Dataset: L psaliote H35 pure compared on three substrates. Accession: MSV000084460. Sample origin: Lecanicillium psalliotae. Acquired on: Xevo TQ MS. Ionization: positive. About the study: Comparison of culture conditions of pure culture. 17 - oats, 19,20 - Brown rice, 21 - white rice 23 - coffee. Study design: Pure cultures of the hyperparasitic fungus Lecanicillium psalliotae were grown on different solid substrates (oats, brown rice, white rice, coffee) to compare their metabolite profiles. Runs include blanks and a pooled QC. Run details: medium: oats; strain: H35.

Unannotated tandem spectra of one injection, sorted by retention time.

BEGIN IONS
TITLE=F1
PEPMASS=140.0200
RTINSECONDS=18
92.0214 23
98.9627 8
110.0343 8
110.0419 9
111.0401 32
121.0213 100
END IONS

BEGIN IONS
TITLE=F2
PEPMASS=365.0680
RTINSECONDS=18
136.0627 23
171.1496 16
189.9816 26
204.0936 14
220.1113 37
220.1239 28
234.1018 21
234.1318 16
236.1129 100
249.0020 30
250.0053 59
261.9996 35
322.0182 68
322.0313 29
END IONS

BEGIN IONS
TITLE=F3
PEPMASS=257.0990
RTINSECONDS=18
106.0611 10
110.9746 9
144.1020 85
171.0630 11
173.0732 13
173.0826 10
215.1090 14
217.1142 10
218.9721 21
232.0971 9
238.0739 12
242.0811 100
243.0683 11
243.1114 18
END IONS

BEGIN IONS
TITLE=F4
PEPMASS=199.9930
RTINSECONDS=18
87.0418 32
102.0912 100
123.1135 27
125.0211 12
130.0511 19
146.0922 14
158.9725 21
161.0849 10
172.0700 24
173.0674 15
174.0802 24
184.0823 12
186.0287 21
186.0838 17
END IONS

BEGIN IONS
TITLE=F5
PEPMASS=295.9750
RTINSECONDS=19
122.0720 55
131.0552 18
136.0615 56
137.0639 30
139.0990 100
143.0186 15
167.0924 34
178.0769 27
180.0856 13
213.0873 9
248.0760 17
266.1042 12
267.1227 18
278.0751 10
END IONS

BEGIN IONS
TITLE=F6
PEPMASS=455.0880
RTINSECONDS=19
112.0521 41
136.0610 67
161.9683 51
178.1043 43
189.0372 46
202.0227 64
249.9989 64
263.0435 44
322.0253 100
322.1202 82
322.1565 75
402.1442 35
410.1534 87
411.0349 54
END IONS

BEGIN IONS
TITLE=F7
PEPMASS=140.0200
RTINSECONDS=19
66.0683 8
98.9619 100
101.0031 44
110.0282 62
110.0377 10
120.0299 18
121.0302 20
122.0199 18
122.0309 26
123.0358 36
124.0435 27
127.0346 28
END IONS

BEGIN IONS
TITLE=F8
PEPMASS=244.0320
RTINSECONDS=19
87.0452 75
144.0866 83
144.0983 65
144.1075 100
158.0794 60
174.0020 64
188.0669 72
200.0908 53
202.1064 62
203.0299 56
204.9658 54
204.9839 73
228.0879 63
228.1340 53
END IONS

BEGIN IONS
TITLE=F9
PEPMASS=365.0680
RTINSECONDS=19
140.9668 35
158.1025 42
166.0518 66
204.0903 36
220.1166 52
234.1339 68
236.1134 82
237.1057 100
250.0027 42
250.1363 44
261.0475 40
320.1247 61
321.1180 43
322.0214 58
END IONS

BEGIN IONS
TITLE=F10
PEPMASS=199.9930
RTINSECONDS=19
115.9834 100
130.9949 35
132.0334 27
136.0399 28
140.9774 24
155.0476 29
156.0634 34
157.9919 31
172.0712 28
173.0802 24
184.0636 29
186.0793 27
186.0910 26
189.0758 31
END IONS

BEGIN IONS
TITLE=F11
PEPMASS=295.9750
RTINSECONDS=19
81.0426 18
122.0707 75
136.0638 20
139.0983 100
166.9549 21
167.0933 27
168.9749 14
170.9862 15
184.9663 17
212.9820 23
256.0117 43
258.9869 12
266.1021 12
267.1298 14
END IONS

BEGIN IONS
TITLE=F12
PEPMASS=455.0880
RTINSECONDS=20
110.0616 30
137.0661 42
161.9648 36
188.0345 34
204.9773 41
240.9680 34
243.0103 72
250.0290 36
277.0159 36
289.0026 39
303.0095 56
322.0200 40
322.1106 100
325.0244 28
END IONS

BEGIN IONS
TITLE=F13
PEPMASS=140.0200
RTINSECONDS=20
82.9303 7
94.0269 26
95.0320 11
98.0620 32
98.9609 100
99.9616 8
100.9565 48
102.0141 15
112.0423 13
115.0521 8
122.0214 39
122.0296 22
123.0268 27
123.0583 7
END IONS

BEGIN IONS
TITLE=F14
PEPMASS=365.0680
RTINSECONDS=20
128.0509 75
136.0618 56
139.9783 51
145.9604 58
173.9590 57
213.0505 52
220.1169 55
237.1149 67
261.0523 53
305.0369 76
306.9935 49
320.0518 54
322.0159 100
327.0414 50
END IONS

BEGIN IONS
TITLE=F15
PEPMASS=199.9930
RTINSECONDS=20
98.9744 50
102.0910 78
113.9653 39
115.9819 72
127.9594 100
137.9762 49
143.0230 43
145.9639 47
146.0907 49
150.0364 37
157.9899 64
159.0341 40
159.9787 36
183.0349 38
END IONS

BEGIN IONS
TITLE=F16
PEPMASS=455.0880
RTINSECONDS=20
161.9706 49
166.9962 57
174.9669 43
193.9724 47
198.9710 49
225.0089 42
229.9912 60
237.9907 45
261.0097 68
282.9440 40
307.9789 44
308.0039 66
413.2718 100
414.2718 45
END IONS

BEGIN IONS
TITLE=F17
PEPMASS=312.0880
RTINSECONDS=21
136.0620 10
137.0637 6
162.0774 9
180.0878 100
181.0901 12
195.9811 2
213.9931 2
271.9993 5
273.0050 3
END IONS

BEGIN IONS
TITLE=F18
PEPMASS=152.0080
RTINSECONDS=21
70.9440 2
72.9371 46
93.0101 3
103.9997 2
109.9689 3
110.0354 9
111.9712 4
113.9645 100
119.0348 3
135.0296 61
136.0157 12
136.0300 8
136.0394 4
137.0282 3
END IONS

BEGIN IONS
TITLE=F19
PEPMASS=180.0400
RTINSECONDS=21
56.9429 3
95.9748 3
96.9573 2
97.9691 100
98.9631 15
98.9737 3
100.9324 2
100.9607 3
113.9633 13
139.9886 4
141.9591 42
141.9870 2
159.0117 3
162.0776 6
END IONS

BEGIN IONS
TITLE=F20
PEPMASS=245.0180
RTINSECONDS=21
114.9484 47
132.9630 24
148.9865 31
166.9638 26
166.9764 89
184.0616 26
184.9850 49
204.9791 26
205.9861 66
207.0006 43
207.9846 32
208.0088 100
229.0923 38
230.1086 26
END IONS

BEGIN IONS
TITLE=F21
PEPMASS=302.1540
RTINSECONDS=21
102.0937 85
123.1168 45
169.9948 57
170.9761 60
172.8604 35
211.0046 44
213.9773 34
213.9881 45
214.9889 78
241.9524 63
259.9890 100
260.0093 74
261.0022 88
285.1017 36
END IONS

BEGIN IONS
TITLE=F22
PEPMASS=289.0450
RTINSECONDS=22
110.0187 45
123.0427 77
147.9261 46
159.9525 43
169.9772 47
179.9811 41
198.9920 86
234.0074 75
246.0756 60
248.9579 72
249.0042 68
269.9817 83
270.9753 100
271.0193 47
END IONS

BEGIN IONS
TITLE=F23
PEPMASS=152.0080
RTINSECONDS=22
70.9424 3
72.9375 33
110.0337 9
113.9639 100
114.9601 3
135.0288 45
135.0365 15
135.0547 2
136.0130 10
136.0380 12
138.0684 2
END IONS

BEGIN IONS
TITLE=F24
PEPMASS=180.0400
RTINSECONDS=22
56.9424 2
95.9750 7
96.9623 2
97.9688 100
98.9609 11
100.9308 5
113.9634 16
139.9881 7
141.0001 3
141.9579 45
141.9962 2
142.9603 2
162.0807 7
END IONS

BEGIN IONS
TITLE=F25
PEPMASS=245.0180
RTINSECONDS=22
114.9854 33
126.0567 30
159.9666 28
166.9814 100
174.9996 28
180.0021 27
188.9961 29
198.9904 27
203.9914 31
205.9909 29
206.0148 35
208.0045 73
214.0300 32
229.0881 55
END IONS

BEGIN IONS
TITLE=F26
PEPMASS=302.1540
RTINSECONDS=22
102.0921 48
166.9566 29
184.9887 30
195.9866 30
215.0023 28
216.9839 37
217.9888 33
231.0037 30
259.9914 100
260.9984 68
261.1782 42
264.9829 41
268.9789 43
283.0456 34
END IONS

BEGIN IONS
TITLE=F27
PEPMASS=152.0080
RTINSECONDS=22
72.9380 26
109.0424 3
110.0342 16
111.9688 3
113.9642 100
114.0195 2
114.9641 4
119.0376 3
122.0258 4
131.9773 4
135.0294 38
136.0133 5
136.0322 14
END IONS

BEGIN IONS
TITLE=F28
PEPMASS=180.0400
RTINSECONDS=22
95.9733 4
96.9627 2
97.9690 100
98.9618 10
100.9571 3
113.9647 10
139.9880 3
141.0051 2
141.9586 32
162.0793 3
END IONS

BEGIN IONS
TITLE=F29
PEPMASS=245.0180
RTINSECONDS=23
117.0541 98
123.0457 69
137.9783 45
140.0626 44
166.9770 86
169.9662 100
184.9913 57
186.0292 50
204.9538 63
206.9914 47
208.0033 90
229.0011 46
229.0945 100
229.9985 57
END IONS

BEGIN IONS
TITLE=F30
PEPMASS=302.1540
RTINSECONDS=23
123.1199 21
155.9699 27
172.8621 18
190.8750 22
210.0008 27
214.9980 36
217.0071 19
231.9996 32
236.9834 19
259.9955 100
260.9892 25
261.0034 49
267.0006 17
287.0193 22
END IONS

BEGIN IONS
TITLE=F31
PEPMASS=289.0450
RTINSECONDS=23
109.0334 52
139.9715 36
173.8764 44
202.9914 85
207.9633 36
208.9532 40
210.8777 46
245.9781 39
248.9423 44
248.9728 42
250.9816 55
252.0145 100
270.9628 37
271.9779 52
END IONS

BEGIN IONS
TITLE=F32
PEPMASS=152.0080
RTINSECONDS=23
70.9424 7
72.9368 50
73.9432 4
109.0614 3
110.0335 6
111.9731 4
113.9637 100
121.0233 2
122.0241 5
133.9687 2
135.0284 56
136.0121 16
136.0339 16
END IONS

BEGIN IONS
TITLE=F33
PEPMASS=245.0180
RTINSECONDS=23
131.9494 57
141.9987 77
149.9637 56
157.9687 50
158.9347 65
164.0672 53
166.9800 98
184.9911 77
205.0846 91
206.0085 52
208.0040 100
212.9680 55
227.0280 72
228.0827 74
END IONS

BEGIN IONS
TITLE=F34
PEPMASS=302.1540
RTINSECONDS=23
102.0916 41
170.9758 45
172.8628 24
185.9667 31
195.9746 41
213.9885 33
214.9808 29
216.0015 31
217.0471 23
227.9943 30
259.9906 100
260.9958 74
285.0975 51
287.0578 23
END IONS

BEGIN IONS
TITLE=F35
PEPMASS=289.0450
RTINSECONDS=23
54.9852 35
139.9780 35
170.9714 57
187.0152 34
198.9838 36
206.0430 47
207.9883 73
212.9850 70
219.0093 38
246.0791 52
248.9604 61
269.9789 65
270.9722 54
275.0515 100
END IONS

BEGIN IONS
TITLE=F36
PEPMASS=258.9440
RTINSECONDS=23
126.9452 49
140.9854 77
187.9926 46
210.9948 59
212.9836 46
217.0839 100
219.0237 47
219.9734 41
219.9899 42
220.0204 50
225.2702 42
240.0106 53
241.1875 49
244.1312 95
END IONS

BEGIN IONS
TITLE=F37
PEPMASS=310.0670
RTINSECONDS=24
136.0618 77
139.9798 5
155.9772 5
180.0885 100
191.0351 4
195.9800 5
219.0618 5
266.0578 5
268.0153 12
271.9973 11
273.0056 5
274.0695 12
275.0542 21
292.0789 6
END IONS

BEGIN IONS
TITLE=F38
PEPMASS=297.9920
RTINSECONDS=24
123.0443 11
166.9762 21
168.9676 13
170.9858 11
184.9876 10
186.9816 11
194.9717 15
212.9857 92
213.9915 12
215.0003 25
230.9947 15
256.9799 13
258.9905 100
281.0481 17
END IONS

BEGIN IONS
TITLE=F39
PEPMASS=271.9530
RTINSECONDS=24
122.0133 25
126.9761 26
139.9906 25
141.9940 66
176.9746 26
185.9865 99
189.0116 35
190.0141 37
191.0357 100
195.9822 35
231.1039 44
233.9830 35
234.9963 29
240.0186 33
END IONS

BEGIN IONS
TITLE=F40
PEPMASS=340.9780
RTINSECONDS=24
141.9945 16
182.9754 11
228.9791 19
252.0303 31
253.0350 10
258.9854 7
279.0223 13
280.0247 13
297.0311 39
297.0475 11
298.0353 100
299.0404 20
300.0495 8
301.0768 21
END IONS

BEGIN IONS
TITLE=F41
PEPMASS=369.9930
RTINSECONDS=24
132.9818 12
174.0781 14
198.9915 13
212.9831 16
231.0009 14
242.9869 25
266.9976 51
280.0178 16
314.0052 12
329.0036 15
329.0260 36
331.0108 17
355.0688 100
356.0696 16
END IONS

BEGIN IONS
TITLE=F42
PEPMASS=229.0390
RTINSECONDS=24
109.0494 84
130.8979 41
140.9890 41
155.9761 38
164.0230 54
166.0490 98
170.0430 43
170.0529 42
171.0839 100
184.0570 39
186.9825 41
189.0038 39
189.0135 84
212.0939 37
END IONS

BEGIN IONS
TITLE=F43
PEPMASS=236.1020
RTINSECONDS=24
107.9688 18
148.9724 17
152.9994 18
155.9766 27
156.9580 40
158.9777 15
175.9204 44
193.9310 100
195.0108 17
196.9909 20
197.0034 25
197.9869 45
198.1867 12
198.9986 28
END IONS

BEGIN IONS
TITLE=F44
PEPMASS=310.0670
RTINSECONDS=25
112.9573 12
136.0622 100
137.0664 8
139.9787 13
141.9965 12
155.9758 9
157.9898 8
180.0873 97
191.0344 9
213.9937 10
268.0145 21
271.9958 20
275.0557 17
292.0849 10
END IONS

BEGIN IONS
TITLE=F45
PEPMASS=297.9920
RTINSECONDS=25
123.0446 15
166.9780 21
168.9676 17
168.9933 14
194.9739 15
211.9798 13
212.9846 83
213.9881 11
215.0003 47
230.9989 12
257.9987 9
258.9893 100
259.9945 15
281.0492 10
END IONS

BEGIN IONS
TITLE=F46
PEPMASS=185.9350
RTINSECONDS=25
97.9690 49
102.9543 34
123.0062 45
126.0254 24
131.0844 26
141.9599 36
142.0539 23
145.0023 100
145.0101 26
145.0351 38
147.9792 23
150.0019 27
170.0871 29
174.9306 28
END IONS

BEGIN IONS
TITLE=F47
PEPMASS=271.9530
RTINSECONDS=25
122.9801 26
139.9805 29
140.9911 37
141.9942 97
183.9558 30
185.9863 100
189.0117 59
191.0323 36
195.9759 29
195.9851 31
231.0997 37
255.0918 24
255.1102 34
256.1436 29
END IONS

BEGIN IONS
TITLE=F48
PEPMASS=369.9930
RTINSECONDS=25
157.9898 38
183.9961 34
185.9807 25
194.9791 23
198.9934 63
212.9812 62
230.9973 24
242.9842 38
267.0037 34
282.0655 26
312.9972 26
328.0590 25
329.0194 100
355.0686 89
END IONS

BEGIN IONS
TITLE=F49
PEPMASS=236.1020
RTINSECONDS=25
152.9031 28
153.9825 15
155.9748 47
156.9599 46
175.9204 29
193.0474 19
193.9254 41
193.9382 16
195.0859 19
196.0002 13
197.0004 32
197.0148 14
197.9840 100
198.9866 14
END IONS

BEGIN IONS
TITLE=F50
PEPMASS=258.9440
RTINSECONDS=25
114.0364 64
123.8920 97
131.0124 59
139.9969 59
140.9911 54
159.0071 53
212.9854 83
216.9731 52
218.9935 58
220.0317 100
220.9213 55
222.0618 52
229.0951 51
243.1154 52
END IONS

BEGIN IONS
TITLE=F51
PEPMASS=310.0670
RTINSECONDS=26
136.0630 87
137.0634 11
149.0361 4
162.0766 10
165.9960 3
180.0878 100
181.0937 10
191.0383 4
225.9982 4
228.8503 4
271.9944 8
274.0696 8
275.0554 11
292.0816 9
END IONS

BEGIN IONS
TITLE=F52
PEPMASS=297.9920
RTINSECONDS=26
138.9694 35
166.9789 25
167.9962 31
168.9695 50
170.9846 39
182.9851 31
186.9778 29
194.9754 25
212.9829 62
214.9772 35
215.0004 33
258.9906 100
259.9948 52
261.0044 59
END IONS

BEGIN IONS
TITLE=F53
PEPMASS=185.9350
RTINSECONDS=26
81.0409 61
99.0461 44
99.9703 89
102.9738 45
107.0658 63
109.0660 43
142.8969 65
145.0044 100
147.9798 85
157.0503 48
167.0157 54
170.0114 49
170.9405 71
171.0839 68
END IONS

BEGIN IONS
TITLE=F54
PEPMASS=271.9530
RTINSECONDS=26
139.9815 33
141.9937 75
172.9949 35
185.9866 54
188.9795 31
189.0698 42
191.0350 33
197.9703 25
203.0014 35
213.0974 27
225.9991 26
231.1005 100
255.0868 42
261.0041 45
END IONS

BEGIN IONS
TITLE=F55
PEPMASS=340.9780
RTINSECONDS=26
157.9892 14
182.9751 17
228.9799 25
251.0262 16
252.0358 39
255.0383 13
260.8797 19
279.0182 19
280.0285 16
296.0431 15
297.0441 20
298.0385 100
300.0653 24
301.0219 14
END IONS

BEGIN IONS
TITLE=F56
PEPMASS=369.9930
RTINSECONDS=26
141.9941 7
157.9877 10
186.0176 6
198.9936 51
200.0009 11
217.0014 10
242.9820 10
266.9916 9
285.0292 19
323.0062 8
329.0180 100
330.0217 19
331.0298 7
355.0697 31
END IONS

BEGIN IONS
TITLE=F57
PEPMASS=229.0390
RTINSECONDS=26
97.0474 18
108.0621 11
109.0485 21
139.0233 10
140.0791 16
149.9644 11
166.0458 100
167.0433 12
169.0689 42
171.0813 31
211.0750 34
213.0960 45
213.9808 11
214.0698 10
END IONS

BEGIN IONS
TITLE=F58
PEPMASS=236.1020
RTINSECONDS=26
98.9757 12
114.9477 11
126.9444 22
154.0004 14
154.9692 21
155.9738 21
156.9582 100
191.0302 18
193.9261 14
194.0467 12
196.0023 72
196.9915 22
197.9879 54
198.9930 17
END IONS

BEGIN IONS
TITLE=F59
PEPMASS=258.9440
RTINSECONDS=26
141.9921 100
177.0073 73
177.9700 74
195.9843 51
196.0019 50
196.9693 57
214.0180 64
216.1226 62
217.0027 82
217.9961 80
218.9940 53
220.0265 83
221.0275 48
221.0411 49
END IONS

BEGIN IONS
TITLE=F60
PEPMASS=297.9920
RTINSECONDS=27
123.0471 17
141.9921 15
157.9857 14
182.9691 13
196.9871 18
212.9836 83
214.9939 17
215.0055 16
215.9989 14
230.9983 18
255.0388 14
258.9905 100
259.9910 16
281.0455 24
END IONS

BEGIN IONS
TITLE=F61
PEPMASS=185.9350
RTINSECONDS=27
114.0142 35
116.9656 43
127.0371 100
140.9238 33
143.0305 35
146.0374 62
147.9808 52
149.0235 45
163.9761 32
167.0808 47
170.0101 63
170.0405 75
170.9435 43
171.0259 41
END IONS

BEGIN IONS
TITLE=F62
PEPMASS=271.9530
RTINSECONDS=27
72.9356 12
84.0370 12
122.9860 11
139.9852 14
141.9957 86
157.9916 22
185.9864 100
186.9896 14
189.0119 17
191.0305 30
194.9725 12
195.9816 13
199.9995 11
212.9980 11
END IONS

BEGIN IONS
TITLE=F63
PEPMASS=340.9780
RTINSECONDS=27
139.9812 5
141.9952 20
157.9920 11
182.9734 14
210.9706 12
228.9798 17
252.0304 38
279.0192 8
280.0277 23
296.0418 17
297.0312 15
298.0378 100
299.0382 9
301.0730 9
END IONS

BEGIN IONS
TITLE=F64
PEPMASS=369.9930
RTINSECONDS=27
141.9945 53
157.9907 20
158.9984 19
198.9971 52
199.9999 100
242.9817 28
266.9959 86
284.0230 35
312.9930 19
324.0212 19
326.0230 22
329.0234 58
330.0225 28
355.0705 65
END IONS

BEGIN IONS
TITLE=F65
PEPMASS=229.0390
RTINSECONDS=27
126.9770 25
142.9954 52
143.0051 17
144.9788 19
145.0076 17
146.0398 34
150.0731 24
151.0402 17
166.0481 100
174.0366 32
186.9844 28
189.0126 23
213.0811 31
214.0686 20
END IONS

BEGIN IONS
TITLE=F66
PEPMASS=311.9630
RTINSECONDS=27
136.0634 14
139.9798 23
140.9865 14
141.9960 42
148.9898 14
151.0088 19
155.9743 28
157.9897 23
165.9961 18
180.0884 100
189.0117 21
225.0315 18
241.0268 18
268.0125 20
END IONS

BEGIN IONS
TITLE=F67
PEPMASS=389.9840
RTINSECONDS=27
113.9642 31
131.9752 27
141.9957 36
161.9667 34
169.9923 59
177.9625 19
178.0309 25
186.9764 17
199.9993 24
211.0154 23
217.9944 33
221.0370 100
265.0276 26
283.0382 25
END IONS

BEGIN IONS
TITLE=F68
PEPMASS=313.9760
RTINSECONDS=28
124.9931 33
139.9802 52
140.9851 30
141.9954 100
155.9738 28
156.9808 26
157.9892 88
184.0050 23
185.9848 43
189.0115 42
199.9997 33
225.0321 30
241.0271 49
271.9973 20
END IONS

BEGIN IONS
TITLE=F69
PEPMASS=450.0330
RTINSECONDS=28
136.0635 23
189.9816 19
190.9879 39
213.0127 20
216.9978 17
217.9925 34
230.9775 29
248.9940 100
250.0035 21
258.9869 26
275.0259 23
275.0373 46
303.0157 31
305.0155 31
END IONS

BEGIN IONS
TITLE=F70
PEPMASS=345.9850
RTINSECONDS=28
131.9763 98
141.9939 79
157.9933 41
169.9899 92
200.0013 88
200.9860 46
216.9873 56
217.9922 86
282.0309 42
299.0364 100
300.0357 75
302.0360 68
303.0199 51
307.0111 46
END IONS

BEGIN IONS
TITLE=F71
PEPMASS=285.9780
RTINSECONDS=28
139.9823 48
140.9880 52
141.9961 86
155.9780 23
157.9901 100
184.0064 68
185.9839 50
200.0000 29
202.0224 21
202.9896 51
242.0340 25
245.0638 25
268.0811 25
268.9827 21
END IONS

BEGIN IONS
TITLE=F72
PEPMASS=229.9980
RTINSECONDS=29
114.9483 14
139.0563 10
141.9980 13
146.0397 13
150.0743 13
165.0220 9
166.0473 100
169.0683 13
170.0142 10
170.0407 10
189.0135 30
211.0687 11
213.0854 9
214.0734 16
END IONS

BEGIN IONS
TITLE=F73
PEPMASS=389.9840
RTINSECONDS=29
113.9640 43
131.9754 33
141.9969 28
161.9685 23
169.9910 43
177.9631 18
178.0313 22
180.0109 18
183.0204 21
200.0019 18
217.9945 31
221.0374 100
265.0272 24
283.0374 25
END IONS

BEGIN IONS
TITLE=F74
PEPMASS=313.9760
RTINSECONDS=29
139.9803 80
140.9873 27
141.9940 100
151.0055 37
155.9740 36
157.9901 76
184.0082 37
185.9867 44
189.0094 44
199.9992 26
225.0321 36
230.9816 32
241.0240 56
299.0091 40
END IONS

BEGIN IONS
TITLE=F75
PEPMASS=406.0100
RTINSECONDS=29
141.9960 43
157.9896 9
169.9892 7
185.9850 10
200.0008 100
201.0055 10
201.9995 8
212.0002 11
214.0162 11
242.0106 16
243.9900 48
245.9888 8
255.9908 7
286.0007 10
END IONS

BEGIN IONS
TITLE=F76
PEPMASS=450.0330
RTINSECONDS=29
161.9651 30
169.9923 44
190.9897 47
199.9971 26
217.9911 55
229.0915 20
230.9827 21
248.9928 100
260.0094 33
261.0113 29
262.0053 23
275.0311 55
303.0019 28
303.0182 32
END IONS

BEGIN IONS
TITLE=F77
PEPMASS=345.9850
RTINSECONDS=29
113.9636 29
141.9976 100
155.0062 28
157.9911 34
161.9666 26
169.9904 42
177.9620 40
199.9908 26
200.0052 58
221.0392 38
238.9713 25
299.0410 49
300.0391 51
302.0321 25
END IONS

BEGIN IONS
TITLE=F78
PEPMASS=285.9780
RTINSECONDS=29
122.9767 14
139.9798 25
140.9875 32
141.9955 100
157.9893 78
158.9952 24
184.0024 38
185.9849 29
196.0072 16
202.9897 21
241.0814 13
245.0567 20
268.0807 22
268.9700 15
END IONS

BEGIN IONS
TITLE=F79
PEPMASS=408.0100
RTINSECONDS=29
125.9867 27
141.9956 45
142.9976 37
199.9993 100
201.0020 46
202.0015 100
203.9941 42
214.0035 32
243.9944 50
244.9897 36
245.9904 67
247.9836 37
301.0157 23
370.0313 25
END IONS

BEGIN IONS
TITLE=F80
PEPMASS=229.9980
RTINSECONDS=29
135.9879 19
146.0205 22
146.0403 44
150.0728 34
157.9915 19
166.0473 100
166.0574 25
169.0665 31
170.0004 26
188.0422 27
189.0132 82
191.0156 21
214.0780 20
215.1125 39
END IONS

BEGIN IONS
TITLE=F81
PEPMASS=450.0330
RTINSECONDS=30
136.0635 13
161.9653 12
167.0026 15
169.9912 15
190.9896 34
198.9935 13
200.0039 20
230.9901 11
248.9952 100
249.9976 14
260.0031 19
275.0361 33
276.0367 14
303.0113 21
END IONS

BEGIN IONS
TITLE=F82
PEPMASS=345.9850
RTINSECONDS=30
113.9663 31
141.9954 61
161.9693 32
186.9686 18
200.0004 69
212.0013 18
213.9908 18
216.9894 23
256.0340 19
282.0063 21
299.0407 100
300.0320 54
302.0334 32
303.0359 19
END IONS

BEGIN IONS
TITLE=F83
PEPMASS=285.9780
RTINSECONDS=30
99.9484 15
139.9811 30
140.9856 39
141.9939 100
157.9900 74
184.0056 53
185.9860 40
196.0045 14
202.9870 24
240.0198 14
242.0350 20
245.0600 18
268.0772 18
268.9777 23
END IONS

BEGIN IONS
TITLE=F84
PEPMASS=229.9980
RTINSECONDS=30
142.0868 31
146.0393 44
149.9679 30
158.0319 35
166.0474 73
169.0716 59
188.0409 36
189.0108 100
192.0341 38
192.9746 25
211.0653 41
213.0764 42
213.0891 27
215.1060 41
END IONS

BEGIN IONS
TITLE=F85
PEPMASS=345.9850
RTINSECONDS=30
141.9951 34
193.9693 16
199.9996 40
211.9959 13
214.0168 18
256.0339 24
282.0303 31
299.0401 100
300.0257 17
300.0438 26
301.0359 24
302.0092 17
302.0346 40
328.0274 16
END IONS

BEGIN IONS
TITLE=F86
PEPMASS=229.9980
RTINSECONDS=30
141.9949 23
142.9993 24
144.0276 24
146.0395 85
149.9864 24
162.0041 21
166.0468 65
188.0008 29
189.0105 100
192.0412 27
192.9815 19
211.0669 43
214.0272 17
215.1084 35
END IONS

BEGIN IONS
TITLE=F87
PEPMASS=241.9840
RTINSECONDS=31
100.9587 11
114.9461 11
139.9790 35
140.9862 18
141.9944 38
157.9887 19
158.9935 8
200.0004 100
200.9711 11
201.0051 15
201.9516 8
201.9993 22
202.9867 24
225.0303 14
END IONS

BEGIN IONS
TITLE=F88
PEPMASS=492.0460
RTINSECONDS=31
151.0091 20
155.9731 18
198.9925 14
226.9719 17
231.0202 48
232.0218 14
238.9724 21
252.9947 27
268.0158 100
277.9954 15
303.0186 17
312.0014 32
362.0432 16
431.0307 16
END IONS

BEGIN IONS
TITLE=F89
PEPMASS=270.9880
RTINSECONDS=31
126.0013 8
139.9794 17
141.9953 92
143.9958 8
155.9743 10
157.9892 19
169.9884 9
185.9850 100
189.0110 32
190.0141 10
191.0376 12
200.0008 9
229.0897 26
252.1070 29
END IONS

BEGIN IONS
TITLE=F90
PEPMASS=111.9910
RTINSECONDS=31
70.0321 10
71.0314 12
96.0102 100
END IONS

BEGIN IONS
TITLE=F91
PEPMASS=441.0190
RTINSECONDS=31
112.9542 16
140.9873 6
148.9935 11
151.0069 8
155.9750 16
165.9961 10
179.0001 5
191.9969 6
240.0150 7
268.0143 100
269.0197 11
284.0156 5
286.0235 8
312.0049 33
END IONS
